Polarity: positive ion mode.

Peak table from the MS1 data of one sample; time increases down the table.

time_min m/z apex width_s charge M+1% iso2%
0.72 400.898 7.4e1 3 - - -
0.72 414.877 7.1e1 4 - - -
0.72 524.896 6.9e1 2 - - -
0.72 541.870 6.9e1 3 - - -
0.72 123.040 6.4e1 4 - - -
0.72 313.915 4.7e1 3 - - -
0.72 151.948 4.3e1 4 - - -
0.72 110.312 4.1e1 2 - - -
0.72 572.832 3.3e1 3 - - -
0.72 356.919 3.3e1 3 - - -
0.72 153.951 3.2e1 4 - - -
0.73 114.987 1.5e2 4 - - -
0.73 202.970 1.2e2 3 - - -
0.73 214.913 1.0e2 4 - - -
0.73 201.971 1.0e2 4 - - -
0.73 222.904 7.6e1 4 - - -
0.73 542.873 7.2e1 2 - - -
0.73 670.832 7.0e1 3 - - -
0.73 224.906 4.9e1 4 - - -
0.73 110.266 3.9e1 3 - - -
0.73 226.904 3.5e1 4 - - -
0.73 105.962 3.2e1 3 - - -
0.73 308.892 3.0e1 4 - - -
0.74 132.997 4.8e1 4 - - -
0.78 442.789 1.1e2 2 - - -
0.78 209.008 1.1e2 2 - - -
0.78 274.868 8.9e1 2 - - -
0.79 294.842 1.6e2 2 - - -
0.79 1058.427 1.5e2 2 - - -
0.79 462.761 1.2e2 2 - - -
0.79 207.891 9.8e1 3 - - -
0.80 954.510 1.1e2 3 - - -
0.80 618.651 1.4e2 3 - - -
0.82 196.046 1.3e2 2 - - -
0.83 381.073 1.1e2 3 - - -
0.83 222.027 1.0e2 2 - - -
0.83 348.780 7.3e1 3 - - -
0.84 275.846 1.1e2 2 - - -
0.84 411.774 9.6e1 2 - - -
0.85 605.005 5.1e1 5 - - -
